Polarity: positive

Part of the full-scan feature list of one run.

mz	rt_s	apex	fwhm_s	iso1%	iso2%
125.086	635	4.0e4	7	-	-
148.087	635	1.9e4	3	-	-
463.217	635	1.1e4	2	-	-
189.113	635	1.0e4	7	-	-
532.382	635	9.9e3	4	-	-
162.102	635	7.2e3	7	-	-
207.124	635	7.0e3	2	-	-
90.976	635	6.6e3	3	-	-
190.107	635	5.4e3	6	-	-
305.156	636	6.5e4	2	9	-
261.130	636	6.4e4	2	10	-
110.071	636	1.5e4	4	-	-
163.097	636	1.4e4	8	-	-
184.986	636	1.1e4	5	-	-
206.138	636	1.1e4	2	-	-
620.436	636	1.1e4	3	-	-
330.203	636	8.4e3	1	-	-
213.112	636	7.2e3	2	-	-
271.164	636	6.2e3	3	-	-
723.489	636	5.0e4	2	-	-
912.524	636	4.3e4	1	42	-
766.575	636	3.7e4	2	-	-
393.208	636	3.3e4	1	-	-
794.590	636	3.3e4	2	-	-
832.576	636	3.2e4	2	-	-
727.563	636	3.0e4	2	-	-
964.528	636	2.6e4	1	-	-
896.537	636	2.0e4	2	-	-
828.543	636	1.9e4	2	-	-
848.538	636	1.4e4	2	-	-
344.296	636	1.3e4	2	-	-
802.519	636	1.0e4	2	-	-
818.595	636	5.9e3	2	-	-
829.536	636	5.2e3	2	-	-
806.566	636	5.9e4	2	33	-
198.939	636	5.4e4	2	-	-
761.082	636	5.2e4	1	-	-
792.565	636	5.1e4	1	54	-
273.917	636	3.5e4	2	-	-
786.881	636	3.0e4	1	-	-
494.809	636	2.9e4	1	-	-
385.902	636	2.2e4	1	-	-
870.546	636	2.2e4	2	56	-
328.897	636	2.1e4	1	-	-
830.552	636	1.5e4	2	-	-
346.259	636	1.2e4	2	-	-
805.564	636	1.2e4	1	-	-
776.553	636	1.1e4	2	-	-
755.540	636	9.1e3	2	-	-
846.537	636	8.7e3	2	-	-
862.508	636	6.6e3	2	-	-
705.583	636	6.4e4	2	37	-
772.614	636	5.9e4	2	46	88
321.208	636	5.9e4	2	22	-
391.780	636	5.9e4	2	53	-
371.264	636	5.7e4	2	35	-
232.927	636	5.4e4	2	-	-
506.356	636	4.9e4	2	26	-
362.235	636	3.7e4	2	-	-
184.073	636	3.6e4	2	-	-
426.318	636	3.3e4	2	53	-
732.552	636	2.8e4	2	-	-
477.757	636	2.6e4	2	-	-
745.594	636	2.3e4	2	-	-
750.534	636	2.3e4	2	58	105
372.273	636	2.3e4	2	-	-
425.784	636	2.2e4	2	-	-
836.602	636	2.1e4	2	37	-
143.980	636	1.8e4	2	-	-
456.759	636	1.8e4	2	-	-
736.586	636	1.7e4	1	-	-
405.789	636	1.7e4	2	47	-
319.191	636	1.7e4	2	-	-
331.842	636	1.7e4	2	-	-
216.947	636	1.5e4	2	-	-
399.975	636	1.5e4	2	-	-
395.757	636	1.5e4	2	-	-
473.741	636	1.4e4	1	-	-
234.883	636	1.3e4	2	-	-
372.780	636	1.3e4	2	-	-
404.788	636	1.2e4	2	-	-
751.045	636	1.2e4	2	108	-
399.265	636	1.2e4	2	-	-
490.809	636	1.2e4	2	-	-
700.526	636	1.1e4	2	-	-
424.779	636	1.1e4	2	-	-
778.552	636	1.1e4	2	-	-
406.792	636	1.1e4	2	-	-
411.768	636	1.0e4	2	-	-
403.756	636	1.0e4	2	-	-
427.327	636	9.7e3	2	-	-
474.236	636	9.4e3	2	-	-
786.071	636	9.3e3	1	-	-
548.403	636	9.1e3	2	-	-
390.752	636	9.0e3	2	-	-
797.622	636	8.9e3	1	-	-
530.227	636	8.6e3	1	-	-
409.276	636	8.3e3	2	-	-
719.581	636	8.2e3	2	-	-
717.585	636	8.1e3	1	-	-
